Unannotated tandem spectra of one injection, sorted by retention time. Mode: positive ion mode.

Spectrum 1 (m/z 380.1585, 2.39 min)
96.9041/47; 97.0045/130; 101.0594/67; 142.8698/57; 197.0570/679; 215.0677/999; 242.7454/45; 243.0178/243; 256.8576/50; 261.0252/67; 289.9965/68; 293.0531/163; 311.9608/44

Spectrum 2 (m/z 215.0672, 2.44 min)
71.0602/70; 83.0438/207; 96.9491/129; 101.0063/229; 118.9664/999; 136.9637/23; 164.9734/106; 172.1106/21; 182.9737/30; 184.9978/25; 197.0798/37

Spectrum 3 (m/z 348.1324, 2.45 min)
95.9862/115; 163.1185/175; 177.0110/137; 183.0411/828; 191.0887/290; 229.0018/627; 260.0287/141; 260.7156/145; 261.0282/999; 270.2384/129; 274.3046/149; 316.1349/295; 348.1339/221

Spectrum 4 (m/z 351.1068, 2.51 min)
89.0251/122; 134.1009/120; 135.1195/59; 143.8838/439; 157.0421/120; 171.1230/999; 172.1057/598; 190.1184/610; 196.0957/175; 201.0955/182; 210.2694/58; 211.1645/636; 219.1685/827; 254.2389/47; 259.2763/85; 289.1743/142; 293.0995/493; 295.1344/351; 304.2396/219; 319.3788/386; 331.3452/53; 332.1499/857; 333.3269/455; 334.2029/95

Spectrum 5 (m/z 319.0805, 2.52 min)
169.1583/319; 187.0528/114; 191.0286/325; 198.9959/180; 201.9362/137; 225.2572/303; 236.8371/69; 244.0692/805; 259.2187/210; 275.2680/413; 282.0010/477; 286.1758/154; 287.2383/382; 301.2529/999; 302.1552/108

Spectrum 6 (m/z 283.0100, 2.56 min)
89.0511/607; 105.0164/18; 131.0843/24; 133.0262/999; 140.0225/35; 166.0759/40; 177.1512/846; 195.1598/159; 219.1680/16; 221.0770/94; 239.1896/142; 251.0712/11; 265.0986/121; 266.0968/27

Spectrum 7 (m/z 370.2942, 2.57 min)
81.0428/140; 95.1303/41; 98.0199/101; 123.0100/999; 133.1376/21; 135.1467/34; 139.0474/31; 149.1476/24; 154.0423/577; 162.0617/16; 165.1232/18; 166.1725/20; 185.0645/21; 199.1209/338; 217.0588/160; 243.0908/23; 251.2316/25; 254.0673/210; 255.0548/24; 273.2829/22; 283.0875/80; 288.1024/33; 312.1717/19; 314.2079/43; 339.1637/96; 352.2534/38; 353.1823/20; 362.1827/49

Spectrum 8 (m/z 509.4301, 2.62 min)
123.0444/32; 154.0460/285; 154.9487/16; 345.0276/35; 356.2142/999; 357.2485/44; 419.4060/10; 426.9551/25; 451.8175/10; 463.3709/12; 477.0631/31; 478.3312/272; 479.3896/20; 483.2966/11; 491.4057/37; 502.9393/18

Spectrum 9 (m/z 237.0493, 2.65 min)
71.0182/19; 87.0649/62; 99.0943/26; 104.0839/405; 105.0997/35; 117.1326/27; 118.8991/261; 122.0132/272; 130.9197/47; 138.1821/88; 140.9904/36; 148.8615/46; 150.0706/23; 151.1395/61; 155.1081/25; 159.1087/25; 160.1013/56; 163.1616/136; 164.1866/23; 172.1061/71; 179.9381/83; 181.1129/53; 191.0106/74; 205.0327/999; 208.0886/56; 209.0706/126; 219.2066/436; 219.9854/65

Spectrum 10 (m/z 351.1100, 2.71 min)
104.9919/594; 117.0840/11; 128.9532/75; 143.0875/13; 154.0617/11; 168.9674/13; 171.1196/96; 172.1221/18; 174.8363/11; 186.9116/17; 186.9949/999; 192.0958/18; 259.8445/11; 263.7488/13; 268.9005/20; 268.9982/91; 281.9734/13

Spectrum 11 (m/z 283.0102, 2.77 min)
87.1154/27; 89.0289/541; 104.0474/44; 104.9912/70; 109.0820/15; 119.0303/21; 132.9678/837; 177.0782/999; 185.1223/29; 192.1359/17; 195.0705/226; 198.0548/48; 205.0988/18; 207.2335/134; 208.1386/42; 209.1554/38; 221.1375/35; 223.1746/15; 234.9082/16; 239.1458/90; 241.0765/26; 247.0652/39; 250.1626/80; 251.1947/51; 255.0723/47; 263.8939/35; 265.1279/498; 266.1347/300

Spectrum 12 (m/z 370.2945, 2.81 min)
79.1011/27; 81.0490/87; 95.1331/50; 98.1196/91; 121.0824/18; 123.0234/849; 134.8885/30; 149.1364/20; 154.1184/286; 163.1895/20; 177.1669/22; 189.2080/18; 190.1713/19; 199.2047/212; 217.1198/84; 219.2802/26; 233.1471/22; 247.2403/25; 254.1531/24; 257.2906/19; 259.3190/27; 288.2632/25; 335.3295/24; 338.1096/39; 339.1927/73; 352.2540/31; 353.1446/82; 370.2964/999

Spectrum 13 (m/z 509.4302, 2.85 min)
123.1206/26; 154.0902/350; 155.1606/10; 338.3770/18; 356.3049/999; 357.3932/57; 426.9578/22; 427.9947/15; 451.1902/12; 465.1843/13; 477.1379/12; 478.3602/285; 479.5054/21; 491.3930/36

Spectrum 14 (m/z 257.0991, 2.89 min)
69.0886/11; 88.0940/49; 89.0645/15; 97.0731/20; 123.9646/28; 129.0826/15; 133.0048/50; 135.1157/19; 142.1057/41; 143.1653/60; 147.0155/19; 159.0120/999; 160.0902/18; 173.0270/23; 182.9427/20; 196.9331/13; 211.2630/14; 213.2508/29; 214.1031/24; 223.9615/14; 229.1629/45; 240.2031/165

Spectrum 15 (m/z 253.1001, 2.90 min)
96.8686/44; 103.1140/303; 117.0685/110; 129.0855/48; 133.1002/201; 139.1302/55; 146.1610/72; 147.1375/110; 149.1748/51; 165.1409/77; 175.2257/76; 176.1805/65; 177.0467/112; 180.1974/44; 183.1446/67; 191.2028/182; 193.1583/288; 194.1989/89; 195.1456/55; 206.9580/81; 209.0778/196; 210.1772/158; 216.1821/64; 217.0511/174; 221.2030/74; 223.1544/51; 235.2434/703; 236.2852/999

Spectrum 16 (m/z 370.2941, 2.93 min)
79.0339/22; 81.0725/111; 95.0986/28; 123.0359/999; 147.0708/20; 154.1082/406; 176.1660/13; 189.0283/14; 199.1320/294; 203.2039/13; 214.8684/14; 217.0570/65; 230.1954/17; 233.2909/26; 234.2223/28; 243.1551/30; 244.1146/24; 254.2230/37; 258.2764/13; 288.2767/38; 310.1622/15; 311.1660/12; 312.3018/25; 314.2285/32; 338.1527/38; 339.2113/133; 352.1735/52; 353.2237/45

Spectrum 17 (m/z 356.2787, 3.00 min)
79.0321/65; 80.9345/96; 84.0833/59; 98.0219/39; 107.0959/26; 123.0990/999; 135.1174/55; 140.1263/463; 154.1861/135; 176.9123/29; 185.0819/50; 199.2522/96; 213.0815/31; 240.2243/60; 275.0407/25; 294.0681/25; 297.3229/101; 300.1486/23; 309.1817/24; 310.3439/37; 311.2641/52; 314.3517/26; 320.2191/27; 324.2322/101; 328.2438/31; 338.2608/150; 339.1423/148; 340.3514/38

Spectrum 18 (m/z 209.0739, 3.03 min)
97.0720/25; 103.0831/61; 112.0933/30; 113.0954/21; 124.9266/127; 127.1152/60; 129.0359/45; 133.0548/39; 137.0942/27; 139.1462/180; 148.0641/15; 148.9975/815; 152.1122/50; 153.1447/92; 164.0135/44; 165.2140/15; 167.0626/424; 177.0272/144; 180.9865/226; 182.1071/32; 191.1079/912; 192.0195/999

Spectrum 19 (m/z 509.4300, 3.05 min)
123.0894/36; 154.0491/310; 155.0346/10; 338.2687/11; 356.2130/999; 357.2672/28; 426.9337/19; 447.3116/18; 451.0497/24; 478.3355/341; 479.4647/12; 491.2794/60

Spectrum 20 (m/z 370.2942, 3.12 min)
81.0062/75; 95.0929/33; 98.0987/97; 121.0898/21; 123.0224/741; 134.9516/19; 149.0665/18; 154.0760/344; 161.0932/23; 175.1374/21; 176.1314/18; 193.1943/22; 199.1888/259; 203.2048/23; 215.0465/14; 233.2402/14; 243.1846/25; 257.1185/25; 258.7269/31; 260.2833/13; 274.1863/15; 287.9555/13; 311.1025/15; 334.3238/14; 339.2545/53; 352.1681/19; 353.2543/13; 370.2973/999

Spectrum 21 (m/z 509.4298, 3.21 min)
123.0751/16; 154.0575/258; 155.0290/10; 356.2277/999; 357.3074/33; 387.3223/12; 449.0543/25; 451.2727/26; 477.3427/25; 478.3887/276; 479.3258/31; 491.2538/39

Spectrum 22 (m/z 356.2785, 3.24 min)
81.1047/129; 82.0789/33; 95.0440/75; 98.1339/63; 121.0858/38; 123.0405/999; 140.0475/705; 154.1223/221; 185.1423/128; 199.1443/192; 217.1967/51; 223.2496/41; 225.2010/38; 227.9859/79; 271.2224/66; 296.1140/32; 296.8640/70; 298.1807/44; 310.3021/69; 311.1405/85; 313.1756/35; 317.2016/28; 321.0589/54; 324.3647/40; 325.2458/51; 337.4027/29; 338.2711/510; 339.3097/102

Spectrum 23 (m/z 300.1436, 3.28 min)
86.1056/42; 99.0483/160; 101.9613/20; 136.0258/12; 167.0956/13; 188.1843/35; 197.1713/26; 200.0966/74; 215.1909/17; 219.1881/33; 238.1741/12; 241.2466/168; 242.1177/43; 244.1905/58; 255.2835/74; 256.0706/18; 258.1310/29; 264.0326/21; 268.0881/12; 272.1158/48; 274.7312/11; 283.0604/999; 284.0754/15

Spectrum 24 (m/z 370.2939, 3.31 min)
81.1160/127; 95.0908/30; 98.0651/105; 121.0099/14; 123.0081/999; 134.9635/31; 139.0316/21; 154.0403/423; 167.1589/12; 189.1129/11; 198.9586/286; 203.1346/27; 215.1832/14; 217.1955/75; 233.1519/17; 243.1891/13; 247.1186/24; 260.1978/16; 274.2848/16; 285.2528/13; 289.1493/20; 294.1218/12; 312.1347/20; 314.1871/24; 334.2622/34; 339.2026/63; 352.2338/48; 353.1913/29

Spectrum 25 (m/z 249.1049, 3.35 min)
58.0799/502; 83.0289/45; 85.1019/95; 101.0228/52; 118.0724/241; 121.0363/25; 123.1055/999; 127.1104/19; 132.1499/338; 137.0700/51; 140.0750/241; 145.1186/17; 167.0296/98; 175.0216/18; 189.0867/369; 202.0951/28; 203.2009/229; 206.2032/27; 208.1914/315; 213.2416/104; 231.2318/704; 231.9224/19; 232.9140/57

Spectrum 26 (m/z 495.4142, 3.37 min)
123.0656/41; 126.9133/31; 140.0246/724; 154.1567/139; 163.8408/26; 215.2029/34; 308.7527/36; 319.3526/45; 342.1659/567; 343.1914/112; 356.2212/999; 357.0661/67; 359.3401/42; 393.8306/27; 405.1405/30; 419.3762/30; 435.0157/89; 436.7195/73; 437.3590/187; 438.2512/39; 439.1661/49; 451.9211/42; 459.2682/114; 463.1653/119; 464.3716/304; 465.3779/32; 477.2435/201; 478.3205/176

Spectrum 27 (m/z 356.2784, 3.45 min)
79.0732/31; 81.0790/136; 84.1035/45; 95.0529/62; 116.0440/26; 122.9819/999; 140.0202/871; 154.0715/303; 185.0930/97; 212.0311/22; 217.1569/31; 226.1324/26; 256.0982/32; 259.0155/37; 263.2083/30; 272.0847/65; 283.0710/49; 299.0430/22; 311.2109/83; 315.1478/22; 318.8405/31; 320.3038/51; 322.2718/22; 325.1664/92; 328.1571/34; 330.9615/22; 338.2163/138; 339.0714/184

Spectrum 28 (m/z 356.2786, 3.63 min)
79.0945/26; 123.0684/999; 140.0972/494; 141.0635/23; 154.0897/230; 156.0843/15; 170.0334/21; 185.0969/117; 197.1238/16; 199.0948/195; 209.1595/17; 217.0973/46; 267.9899/25; 268.9672/21; 282.1824/22; 292.7773/22; 296.2250/38; 297.1690/35; 303.1588/18; 310.1340/95; 311.1028/37; 314.2644/16; 320.1781/50; 322.0372/34; 325.2645/46; 328.3929/33; 338.2464/114; 339.2636/105

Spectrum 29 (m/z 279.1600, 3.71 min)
96.0804/747; 112.0753/27; 149.0231/115; 165.9777/999; 167.9934/44; 217.0788/36; 220.9706/20

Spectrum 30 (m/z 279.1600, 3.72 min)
89.0575/48; 95.0191/24; 96.0207/368; 97.0464/15; 118.9746/15; 123.1141/20; 133.0359/28; 148.8779/250; 151.0490/30; 153.0637/11; 166.0143/15; 167.0071/14; 173.1839/47; 176.9602/25; 187.0910/15; 195.0654/103; 204.9706/999; 209.0743/13; 219.0016/31; 221.1225/16; 223.1955/13; 243.2103/40; 244.2146/10; 261.2149/97; 262.1614/67

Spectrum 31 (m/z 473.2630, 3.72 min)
140.1118/67; 146.0857/60; 184.1809/57; 213.2423/69; 357.1432/114; 409.1743/999; 437.2618/183; 437.3388/150; 455.3496/99; 473.2634/139

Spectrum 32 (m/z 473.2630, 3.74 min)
175.0863/56; 177.0739/38; 301.2327/58; 325.3031/61; 331.2931/44; 353.2167/96; 357.2303/45; 369.3254/60; 371.1471/38; 385.1488/157; 387.3622/35; 388.1429/53; 389.3659/45; 390.9252/92; 409.1409/154; 411.1679/36; 413.1899/179; 415.0583/93; 416.2976/38; 417.1780/36; 419.2197/89; 427.3850/44; 429.1398/105; 431.3014/52; 437.1196/999; 438.2731/79; 455.3546/635; 456.2534/85

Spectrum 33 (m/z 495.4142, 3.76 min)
123.0790/70; 140.0204/999; 154.1256/236; 295.1819/42; 342.2474/792; 353.2083/29; 356.2311/771; 357.3590/63; 369.2221/89; 385.2043/55; 397.0071/31; 398.0922/29; 410.8971/63; 412.8101/37; 413.9442/59; 434.4545/34; 435.3654/70; 437.1749/409; 439.0197/539; 440.4245/53; 451.2160/27; 457.3814/35; 459.2356/88; 463.1790/130; 464.4077/263; 465.6647/44; 477.2368/240; 478.3689/29

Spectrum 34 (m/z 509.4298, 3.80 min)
123.1065/26; 154.0468/258; 356.2599/999; 357.3302/19; 426.8993/14; 449.1498/14; 451.3121/39; 465.3656/16; 473.3529/15; 478.3353/307; 490.4152/11; 491.3737/79; 492.2766/11

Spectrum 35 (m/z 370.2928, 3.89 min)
77.0254/14; 81.0283/58; 95.1276/16; 123.0624/999; 147.1490/36; 148.1726/10; 149.0006/25; 151.0408/10; 154.1146/349; 161.0322/18; 179.1402/10; 199.0912/258; 214.9836/11; 219.2246/17; 232.8503/13; 247.2960/16; 257.3032/11; 283.2910/11; 285.3312/13; 299.2737/11; 310.3289/15; 311.2476/10; 312.2068/12; 314.3769/13; 334.3865/76; 339.3613/70; 352.1417/36

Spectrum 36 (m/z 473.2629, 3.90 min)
109.8581/89; 311.6642/117; 337.8865/122; 357.1483/161; 362.7735/90; 409.1734/999; 437.2650/282; 437.3422/145; 442.9793/87; 455.0455/117; 455.3494/262; 464.9367/126

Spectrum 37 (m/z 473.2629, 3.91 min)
118.0932/47; 123.1519/43; 307.3320/53; 309.3804/40; 325.3715/45; 337.0102/58; 349.2313/48; 350.3826/43; 351.3645/72; 359.2404/71; 377.3502/59; 390.9785/172; 399.3462/53; 409.2191/185; 410.2245/55; 411.3579/49; 413.1871/237; 415.1306/118; 419.3773/62; 426.6648/61; 427.4307/83; 428.6756/66; 429.4365/116; 437.3127/999; 440.2430/88; 454.5498/118; 455.2940/889; 456.1600/77

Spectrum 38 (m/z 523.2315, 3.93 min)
141.1158/26; 168.1257/75; 284.1637/29; 336.0671/30; 352.1703/30; 361.3643/42; 370.3725/26; 395.2710/20; 405.2901/32; 409.1078/34; 438.8999/36; 441.0183/59; 447.2540/117; 448.3102/43; 449.0642/25; 461.2396/55; 463.3461/89; 465.1417/999; 466.1422/34; 479.2033/106; 480.9540/32; 486.1333/46; 487.2902/54; 491.2350/87; 504.3763/210; 505.2831/337; 506.2322/62; 514.6968/37

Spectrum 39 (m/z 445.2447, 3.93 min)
128.9548/263; 219.8165/159; 271.2063/458; 385.3095/397; 399.3232/417; 409.3112/694; 427.3199/999; 435.7874/166

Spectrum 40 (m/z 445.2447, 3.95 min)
122.9859/28; 203.0379/27; 206.9872/45; 221.2021/39; 245.1764/50; 271.2361/109; 285.1929/29; 288.2013/27; 299.3588/32; 300.6990/34; 330.0465/32; 343.2954/88; 347.4027/43; 349.2645/27; 357.6856/47; 363.0256/98; 381.3773/54; 385.3477/161; 387.0803/77; 389.2019/28; 391.4270/90; 399.4443/107; 403.3230/123; 409.2703/445; 413.2719/39; 427.2302/999; 428.5211/36; 429.2234/139

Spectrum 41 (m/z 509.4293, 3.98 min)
123.0094/29; 154.0540/290; 325.1815/11; 338.2642/13; 356.1879/999; 357.1768/44; 433.3112/36; 449.1299/12; 451.2270/22; 465.1192/12; 473.3748/10; 478.3959/271; 479.3341/23; 491.1756/116; 492.2532/12

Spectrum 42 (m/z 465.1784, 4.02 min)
331.1316/44; 377.0626/31; 387.1443/635; 409.0834/424; 433.0988/999; 447.2834/34

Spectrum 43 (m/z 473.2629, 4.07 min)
137.9577/81; 168.1186/157; 170.9129/41; 173.2162/37; 215.2172/56; 265.1196/90; 278.9432/60; 286.7110/59; 305.1944/105; 311.2137/152; 339.3131/123; 345.2788/109; 357.3237/185; 365.2805/206; 368.3298/69; 372.2477/154; 377.3790/252; 390.2988/155; 409.7629/63; 413.2413/259; 415.2761/738; 419.3953/414; 427.2178/39; 436.3565/61; 437.4245/879; 444.4305/104; 455.2850/999; 473.2690/593

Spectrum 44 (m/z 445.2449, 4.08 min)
119.0932/28; 140.9959/42; 197.2489/29; 264.1684/22; 271.2778/56; 279.0016/27; 287.1862/57; 296.2543/37; 297.1165/29; 329.2907/76; 341.0029/29; 343.3380/37; 360.9390/58; 362.9742/149; 373.2932/31; 375.4073/51; 383.2930/62; 385.2653/103; 386.7971/30; 387.7181/99; 391.2110/95; 399.3636/40; 409.3071/535; 413.2389/32; 423.3469/34; 426.4946/55; 427.3130/999; 429.0298/52

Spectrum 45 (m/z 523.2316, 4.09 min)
137.1576/30; 154.1008/20; 168.0861/32; 193.0955/15; 240.1972/20; 241.9726/13; 279.2938/10; 363.2284/15; 407.2982/12; 409.0175/11; 438.2345/32; 441.0065/11; 447.4365/73; 463.1862/33; 465.1513/999; 465.7664/31; 485.2676/26; 487.2163/51; 491.3766/13; 504.4496/70; 505.4504/63; 514.1097/24

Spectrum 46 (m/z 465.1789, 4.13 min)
331.1273/47; 369.2545/11; 377.0659/31; 387.1626/653; 409.0974/418; 433.1299/999; 447.3147/12

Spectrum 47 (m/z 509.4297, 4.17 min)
123.0402/33; 154.0093/271; 356.2006/999; 357.3219/27; 448.7845/17; 449.4205/13; 451.1200/14; 453.1366/12; 465.1840/12; 473.1925/14; 478.3204/309; 479.3985/14; 491.2022/63

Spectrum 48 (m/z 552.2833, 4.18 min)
159.1592/50; 190.9179/47; 207.7892/54; 234.2517/44; 273.1897/49; 331.1294/390; 369.1839/73; 375.9446/47; 377.0912/165; 387.1932/679; 409.1165/178; 420.1713/54; 433.1527/999; 465.1792/724; 471.9073/56; 501.7243/50

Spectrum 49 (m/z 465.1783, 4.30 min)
331.0964/50; 377.0487/32; 386.2832/22; 387.1471/629; 409.0342/408; 433.0965/999; 447.3243/11

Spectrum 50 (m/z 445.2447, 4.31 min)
161.1207/93; 166.1548/119; 206.0863/44; 237.0266/43; 241.8990/58; 271.2707/45; 274.3417/52; 291.0032/42; 293.1287/88; 315.1721/361; 329.6680/96; 332.8755/115; 349.2743/39; 353.0691/44; 361.2860/48; 378.8130/36; 381.2009/89; 385.3784/241; 385.9786/91; 389.1456/61; 391.3572/67; 399.2216/138; 401.0981/125; 408.3741/77; 409.3216/308; 427.4004/999; 428.2679/155; 429.0454/280

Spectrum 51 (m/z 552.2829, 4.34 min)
99.0468/40; 192.9722/47; 230.1288/51; 256.1084/49; 296.2957/46; 331.1289/390; 331.3001/45; 356.2256/38; 369.1856/75; 372.2589/52; 375.6576/41; 377.0900/158; 387.1929/683; 409.1157/248; 433.1536/999; 465.1790/772; 466.1797/44; 519.8865/44; 552.2900/51

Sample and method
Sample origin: Homo sapiens
Mass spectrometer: LTQ Velos ETD
Clinical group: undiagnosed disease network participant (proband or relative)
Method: LC-MS/MS lipidomics, positive mode
Material: blood plasma
Title: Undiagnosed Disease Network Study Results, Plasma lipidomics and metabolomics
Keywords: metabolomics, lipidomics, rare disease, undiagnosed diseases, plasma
